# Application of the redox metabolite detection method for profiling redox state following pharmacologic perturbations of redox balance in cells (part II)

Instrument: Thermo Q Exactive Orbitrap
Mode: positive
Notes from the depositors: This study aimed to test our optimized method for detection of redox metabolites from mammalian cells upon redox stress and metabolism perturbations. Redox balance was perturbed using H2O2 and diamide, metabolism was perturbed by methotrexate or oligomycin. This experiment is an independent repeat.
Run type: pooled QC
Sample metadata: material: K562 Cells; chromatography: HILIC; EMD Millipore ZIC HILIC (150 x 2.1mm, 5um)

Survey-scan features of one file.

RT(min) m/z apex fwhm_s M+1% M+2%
10.78 416.872 1.2e5 9 - -
10.78 512.948 1.1e5 11 - -
10.78 298.992 1.1e5 13 - -
10.78 414.971 9.8e4 9 - -
10.78 74.060 9.6e4 41 - -
10.78 148.080 8.1e4 30 - -
10.78 409.183 8.1e4 9 - -
10.78 160.042 7.4e4 22 - -
10.78 166.086 7.1e4 107 - -
10.81 181.070 1.1e6 11 - -
10.81 261.036 9.4e5 11 - -
10.81 338.341 5.4e5 254 - -
10.81 120.065 4.9e5 17 - -
10.81 184.065 4.0e5 24 - -
10.81 313.029 3.6e5 11 - -
10.81 132.065 3.4e5 41 - -
10.81 225.016 2.7e5 13 - -
10.81 231.011 2.6e5 13 - -
10.81 133.061 2.6e5 17 - -
10.81 247.047 2.5e5 13 - -
10.81 747.907 2.5e5 15 - -
10.81 210.061 2.2e5 37 - -
10.81 172.116 2.1e5 194 - -
10.81 127.039 1.6e5 19 - -
10.81 190.034 1.5e5 19 - -
10.81 86.060 1.5e5 17 - -
10.81 368.063 1.5e5 32 - -
10.81 839.878 1.5e5 9 - -
10.81 112.050 1.2e5 15 - -
10.81 233.026 1.2e5 9 - -
10.81 746.097 1.2e5 9 - -
10.81 81.033 1.1e5 9 - -
10.81 295.149 1.1e5 11 - -
10.81 156.042 1.1e5 15 - -
10.81 328.011 1.1e5 96 - -
10.81 551.968 1.0e5 9 - -
10.81 150.055 1.0e5 15 - -
10.81 252.997 8.7e4 35 - -
10.81 139.050 8.5e4 39 - -
10.81 182.081 7.3e4 9 - -
10.81 214.047 7.2e4 13 - -
10.81 308.090 7.2e4 17 - -
10.81 294.081 6.8e4 11 - -
10.81 414.059 6.6e4 11 - -
10.81 462.129 6.5e4 9 - -
10.81 174.128 5.9e4 22 - -
10.85 447.067 1.0e6 13 18 -
10.85 725.925 9.5e5 13 28 19
10.85 360.139 6.8e5 13 15 -
10.85 324.058 5.9e5 13 - -
10.85 741.902 4.6e5 11 - -
10.85 277.055 2.5e5 11 - -
10.85 219.005 2.0e5 11 - -
10.85 237.015 1.9e5 11 - -
10.85 730.069 1.7e5 9 - -
10.85 768.031 1.7e5 9 - -
10.85 213.094 1.0e5 39 - -
10.85 337.030 7.8e4 9 - -
10.85 276.155 7.8e4 15 - -
10.85 163.075 7.3e4 196 - -
10.85 151.112 7.0e4 222 - -
10.85 374.155 6.3e4 11 - -
10.85 129.018 6.2e4 9 - -
10.85 198.127 5.7e4 15 - -
10.85 176.103 5.2e4 9 - -
10.88 397.164 1.1e6 28 16 -
10.88 710.034 8.4e5 11 33 17
10.88 260.043 2.0e5 13 - -
10.88 396.091 1.9e5 9 - -
10.88 194.117 1.8e5 233 - -
10.88 322.113 1.8e5 15 - -
10.88 726.011 1.4e5 11 - -
10.88 346.124 1.3e5 26 - -
10.88 137.059 1.2e5 17 - -
10.88 260.087 9.1e4 9 - -
10.88 119.035 8.8e4 15 - -
10.88 205.154 7.8e4 11 - -
10.88 155.106 7.2e4 161 - -
10.88 451.166 7.1e4 9 - -
10.88 244.066 6.9e4 15 - -
10.88 798.039 6.4e4 9 - -
10.92 627.948 1.1e6 17 23 18
10.92 205.082 5.0e5 15 - -
10.92 546.999 4.1e5 15 - -
10.92 643.925 2.4e5 26 - -
10.92 336.104 1.7e5 17 - -
10.92 240.142 1.6e5 235 - -
10.92 553.060 1.6e5 22 - -
10.92 567.969 1.2e5 24 - -
10.92 291.047 1.1e5 11 - -
10.92 203.006 1.0e5 15 - -
10.92 719.088 9.7e4 9 - -
10.92 177.958 8.0e4 22 - -
10.92 126.999 7.5e4 13 - -
10.92 282.221 6.6e4 9 - -
10.92 114.055 6.2e4 9 - -
10.92 409.183 5.5e4 19 - -
10.96 545.949 4.5e5 15 16 -
10.96 137.065 2.9e5 19 - -
10.96 794.058 2.4e5 15 - -
10.96 586.975 2.3e5 15 - -
10.96 97.991 2.2e5 26 - -
10.96 266.088 1.1e5 30 - -
10.96 410.025 8.9e4 9 - -
10.96 948.456 8.7e4 9 - -
10.96 560.924 7.9e4 11 - -
10.96 193.133 5.6e4 22 - -
10.96 136.931 5.4e4 11 - -
10.96 238.180 5.3e4 11 - -
10.99 337.171 1.1e6 17 13 -
10.99 816.034 5.7e4 9 - -
11.03 309.045 1.5e5 24 - -
11.03 212.105 1.3e5 19 - -
11.03 551.951 1.3e5 15 - -
11.03 359.084 1.1e5 13 - -
11.03 125.090 9.3e4 224 - -
11.03 853.116 8.2e4 9 - -
11.03 139.018 6.6e4 107 - -
11.03 344.084 6.2e4 11 - -
11.03 212.081 6.1e4 11 - -
11.03 611.182 5.5e4 9 - -
11.03 384.402 5.3e4 17 - -
11.03 113.107 5.1e4 17 - -
11.06 176.037 5.6e5 13 - -
11.06 912.003 4.3e5 15 - -
11.06 298.114 2.9e5 13 - -
11.06 262.050 2.5e5 85 - -
11.06 268.103 2.2e5 35 - -
11.06 462.146 1.0e5 233 - -
11.06 292.981 9.5e4 13 - -
11.06 304.247 8.7e4 181 - -
11.06 737.992 7.1e4 11 - -
11.06 158.027 6.7e4 9 - -
11.06 365.206 6.0e4 9 - -
11.06 129.066 5.9e4 22 - -
11.10 567.061 4.2e5 13 18 -
11.10 809.010 3.0e5 13 - -
11.10 97.029 2.3e5 17 - -
11.10 274.014 2.1e5 13 - -
11.10 254.086 1.6e5 15 - -
11.10 274.971 1.3e5 13 - -
11.10 319.113 1.2e5 13 - -
11.10 307.032 9.1e4 11 - -
11.10 253.102 8.8e4 22 - -
11.10 90.091 8.4e4 43 - -
11.10 464.373 8.3e4 54 - -
11.10 250.092 7.4e4 39 - -
11.10 612.119 7.2e4 9 - -
11.10 237.107 6.1e4 24 - -
11.10 399.346 5.6e4 9 - -
11.10 158.081 5.0e4 26 - -
11.14 589.043 1.1e6 13 16 -
11.14 147.076 9.4e5 68 - -
11.14 226.055 3.4e5 17 - -
11.14 426.990 2.4e5 15 - -
11.14 611.025 2.4e5 13 - -
11.14 231.011 2.1e5 39 - -
11.14 366.096 1.3e5 11 - -
11.14 913.007 1.1e5 13 - -
11.14 195.977 8.5e4 11 - -
11.14 502.986 8.3e4 13 - -
11.14 178.950 7.7e4 11 - -
11.14 313.111 6.6e4 9 - -
11.14 788.614 6.4e4 15 - -
11.14 319.161 6.2e4 13 - -
11.14 933.980 5.9e4 11 - -
11.14 278.202 5.8e4 113 - -
11.14 247.093 5.8e4 24 - -
11.17 303.047 1.1e6 20 10 -
11.17 300.107 9.1e5 13 15 -
11.17 529.986 5.8e5 33 - -
11.17 191.066 5.3e5 13 - -
11.17 744.082 5.0e5 17 28 -
11.17 138.055 3.1e5 15 - -
11.17 538.083 3.1e5 13 - -
11.17 282.097 1.8e5 13 - -
11.17 364.065 1.8e5 13 - -
11.17 228.195 1.7e5 252 - -
11.17 551.967 1.2e5 17 - -
11.17 189.179 1.0e5 72 - -
11.17 330.008 9.3e4 222 - -
11.17 321.058 8.8e4 11 - -
11.17 366.115 8.5e4 15 - -
11.17 358.233 6.9e4 19 - -
11.17 220.117 6.1e4 22 - -
11.17 532.384 5.6e4 39 - -
11.17 753.969 4.8e4 11 - -
11.21 343.039 2.9e5 13 - -
11.21 372.544 2.1e5 15 - -
11.21 233.124 2.0e5 20 - -
11.21 130.086 7.7e4 17 - -
11.21 450.018 7.3e4 48 - -
11.24 665.038 1.0e5 17 - -
11.24 334.124 9.6e4 13 - -
11.24 172.060 8.0e4 15 - -
11.24 226.159 5.7e4 11 - -
11.28 207.005 7.4e5 13 - -
11.28 123.055 4.8e5 182 - -
11.28 306.094 2.6e5 15 - -
11.28 378.186 2.3e5 13 - -
